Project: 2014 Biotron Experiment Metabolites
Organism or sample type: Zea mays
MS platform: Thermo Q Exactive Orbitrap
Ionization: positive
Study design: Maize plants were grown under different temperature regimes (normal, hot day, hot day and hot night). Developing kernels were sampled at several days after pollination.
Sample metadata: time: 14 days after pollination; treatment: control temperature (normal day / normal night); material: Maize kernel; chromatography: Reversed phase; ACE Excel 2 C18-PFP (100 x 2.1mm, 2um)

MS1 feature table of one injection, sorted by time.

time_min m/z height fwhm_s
9.99 103.532 1.2e5 20
10.01 230.070 1.4e5 3
10.02 91.028 4.8e5 3
10.02 73.532 1.8e5 9
10.03 339.134 3.5e5 4
10.04 83.518 1.4e5 3
10.04 99.014 1.2e5 7
10.08 70.013 2.9e5 5
10.08 113.036 1.7e5 153
10.08 152.017 1.0e5 7
10.09 83.518 1.6e5 3
10.09 123.546 1.1e5 2
10.10 91.028 4.8e5 6
10.10 82.023 3.9e5 4
10.11 89.507 1.1e6 9
10.11 99.014 9.8e4 1
10.12 264.157 1.6e5 4
10.12 123.546 1.4e5 5
10.14 82.023 3.9e5 4
10.14 70.013 3.0e5 3
10.16 208.039 8.7e5 254
10.16 222.147 4.2e5 15
10.16 200.165 3.8e5 13
10.16 230.175 2.3e5 4
10.16 212.165 1.5e5 4
10.16 91.028 5.4e5 5
10.17 109.522 5.7e5 104
10.17 83.518 1.6e5 6
10.18 220.935 1.8e5 210
10.18 216.196 2.0e5 4
10.18 238.178 1.3e5 3
10.19 123.551 1.2e5 15
10.20 82.023 3.7e5 6
10.20 180.045 1.0e5 180
10.20 110.522 1.0e6 55
10.20 169.123 1.4e5 27
10.21 70.013 2.8e5 3
10.22 195.138 1.2e6 4
10.22 135.117 2.4e5 5
10.22 151.112 1.3e5 26
10.23 102.008 2.8e5 11
10.23 99.014 1.1e5 8
10.23 123.055 1.0e5 29
10.24 89.507 1.1e6 3
10.25 91.028 4.2e5 2
10.27 70.013 2.7e5 3
10.27 269.128 1.1e6 4
10.27 458.275 3.9e5 3
10.27 289.642 3.2e5 4
10.27 248.614 2.2e5 4
10.27 73.532 1.7e5 4
10.27 475.302 1.1e5 3
10.27 99.014 1.1e5 11
10.28 89.507 9.8e5 3
10.28 480.257 6.5e5 4
10.28 308.222 5.3e5 4
10.28 91.028 4.3e5 3
10.28 82.023 3.6e5 2
10.29 153.062 1.8e5 4
10.31 214.150 1.8e5 5
10.31 73.532 1.7e5 1
10.32 89.507 9.9e5 2
10.32 191.164 5.9e5 5
10.33 102.023 3.1e5 6
10.34 156.086 1.1e5 4
10.35 99.056 7.4e5 21
10.35 91.028 4.6e5 6
10.35 102.062 3.0e5 14
10.35 123.546 1.1e5 1
10.35 102.061 2.0e5 4
10.36 83.518 1.3e5 3
10.36 102.056 1.2e5 8
10.38 89.507 1.0e6 3
10.38 70.013 3.2e5 4
10.39 102.013 1.2e5 5
10.41 89.507 1.0e6 4
10.41 82.023 4.1e5 22
10.41 70.013 2.9e5 5
10.41 220.696 1.0e5 8
10.41 495.177 1.5e5 4
10.42 73.532 1.6e5 2
10.42 83.518 1.4e5 9
10.45 123.551 1.1e5 9
10.47 73.532 1.5e5 6
10.47 213.707 1.3e5 10
10.47 234.146 1.7e5 4
10.48 212.165 1.1e5 5
10.49 70.013 2.4e5 3
10.50 193.159 1.1e5 8
10.50 123.546 9.8e4 1
10.51 91.028 4.3e5 3
10.51 102.056 1.0e5 10
10.52 251.162 1.9e5 8
10.52 164.038 9.8e4 23
10.52 102.023 3.1e5 7
10.52 92.523 1.6e5 59
10.53 91.028 4.0e5 2
10.54 89.507 1.0e6 3
10.55 102.062 2.9e5 5
10.55 83.518 1.5e5 2
